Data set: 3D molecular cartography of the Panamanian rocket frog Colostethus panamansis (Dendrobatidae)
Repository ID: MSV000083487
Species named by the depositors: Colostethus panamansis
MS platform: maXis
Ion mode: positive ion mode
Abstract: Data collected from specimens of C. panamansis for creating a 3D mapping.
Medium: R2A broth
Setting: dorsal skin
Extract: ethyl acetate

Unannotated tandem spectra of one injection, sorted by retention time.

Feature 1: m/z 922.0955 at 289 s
idx       m/z       Rel. Int.
1         99.0051   9
2         163.0941  9
3         196.9938  7
4         240.9557  8
5         270.9643  10
6         332.9411  9
7         338.9516  7
8         344.7211  8
9         350.9516  24
10        381.1025  7
11        430.9305  100
12        432.9355  10
13        445.9041  13
14        448.9737  9
15        528.9180  7
16        532.2876  7
17        533.3536  7
18        579.8883  10

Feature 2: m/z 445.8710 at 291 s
idx       m/z       Rel. Int.
1         153.0898  7
2         178.9831  8
3         185.1228  10
4         212.1277  7
5         249.9105  27
6         249.9455  7
7         250.9174  8
8         252.9284  11
9         252.9598  23
10        267.9218  21
11        268.9290  9
12        270.9719  20
13        283.9407  9
14        285.9393  100
15        286.9399  11
16        306.9566  8
17        359.0915  8
18        365.9323  11

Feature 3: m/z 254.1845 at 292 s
idx       m/z       Rel. Int.
1         97.0920   3
2         98.0758   10
3         122.1138  3
4         125.0909  13
5         154.9706  2
6         155.1095  2
7         166.1598  12
8         167.1436  61
9         168.1512  8
10        172.9758  3
11        176.9905  2
12        177.1301  3
13        194.1600  30
14        195.1443  100
15        196.1456  10
16        220.1411  9
17        236.9720  2
18        237.1712  5

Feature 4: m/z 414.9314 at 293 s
idx       m/z       Rel. Int.
1         112.0730  3
2         120.9839  100
3         138.9975  6
4         143.1048  6
5         149.0817  7
6         169.1307  4
7         178.1711  3
8         203.1171  2
9         218.9752  12
10        236.9788  4
11        244.1682  4
12        254.9872  6
13        256.9816  6
14        301.1991  7
15        316.9603  3
16        318.9419  6
17        328.9781  2
18        336.9601  15

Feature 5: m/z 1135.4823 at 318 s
idx       m/z       Rel. Int.
1         127.0585  7
2         145.0741  32
3         146.0727  8
4         163.0849  49
5         184.8400  4
6         274.1281  8
7         289.1453  8
8         290.1411  8
9         325.1621  100
10        326.1602  14
11        327.1751  7
12        468.7969  4
13        485.0589  4
14        487.2574  10
15        488.2431  5
16        649.3243  4
17        699.0353  4
18        822.1019  4

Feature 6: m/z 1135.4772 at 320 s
idx       m/z       Rel. Int.
1         145.0705  20
2         163.0873  31
3         163.1164  4
4         164.0887  7
5         173.0816  4
6         186.1243  3
7         271.1243  4
8         289.1430  9
9         313.0782  4
10        325.1631  100
11        325.2130  5
12        326.1609  8
13        326.2408  3
14        327.1647  8
15        370.0640  3
16        487.2435  10
17        579.2326  3
18        694.9260  4

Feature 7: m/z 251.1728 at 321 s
idx       m/z       Rel. Int.
1         95.0779   5
2         110.0888  100
3         111.0920  6
4         120.1008  3
5         123.0744  3
6         148.0736  3
7         161.1294  3
8         163.1458  3
9         166.0872  9
10        171.1473  3
11        177.0998  3
12        178.1605  43
13        179.1664  6
14        194.1610  4
15        205.1729  5
16        206.1679  5
17        223.1901  12
18        234.1638  4

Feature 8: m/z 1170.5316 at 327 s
idx       m/z       Rel. Int.
1         145.0704  15
2         163.0828  23
3         277.1905  5
4         283.0494  6
5         289.1345  6
6         290.1484  5
7         300.1648  7
8         324.9786  5
9         325.1653  100
10        326.1628  12
11        487.2419  32
12        525.1492  6
13        548.9047  5
14        588.2127  6
15        649.3133  5
16        650.3155  5
17        909.2667  5
18        1153.0348 5

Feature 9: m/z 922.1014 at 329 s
idx       m/z       Rel. Int.
1         145.0709  72
2         173.0562  100
3         225.0432  81
4         277.1931  84
5         285.0743  59
6         297.9958  64
7         302.2235  72
8         305.0575  64
9         314.9979  60
10        383.0505  76
11        404.1009  65
12        418.1331  56
13        485.0200  87
14        495.2876  58
15        548.8264  56
16        565.1233  80
17        568.9264  60
18        918.6161  57

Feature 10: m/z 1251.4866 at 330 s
idx       m/z       Rel. Int.
1         145.0696  14
2         163.0845  13
3         164.0982  7
4         244.0765  6
5         271.1502  6
6         309.2133  7
7         325.1629  100
8         326.1709  14
9         404.0838  6
10        456.2617  6
11        487.2420  15
12        488.2407  9
13        525.2065  6
14        649.3267  8
15        650.3181  8
16        694.2292  7
17        720.4174  6
18        978.9017  6

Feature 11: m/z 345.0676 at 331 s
idx       m/z       Rel. Int.
1         99.0003   100
2         127.0640  6
3         147.1007  16
4         148.1035  7
5         152.0790  12
6         161.9901  6
7         169.1397  6
8         173.0534  18
9         174.1001  9
10        190.9938  15
11        191.1012  7
12        196.1440  8
13        212.9563  7
14        230.0907  6
15        244.1611  6
16        247.0238  6
17        283.1210  8
18        309.0875  7

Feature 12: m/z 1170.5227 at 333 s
idx       m/z       Rel. Int.
1         145.0756  5
2         163.0857  16
3         173.0482  7
4         175.1418  4
5         256.9695  5
6         261.0762  7
7         289.1436  8
8         325.1651  100
9         326.1635  10
10        346.1074  5
11        487.2332  17
12        488.2481  5
13        547.6703  5
14        649.3120  13
15        671.2761  5
16        685.0712  5
17        779.9548  5
18        973.4614  5
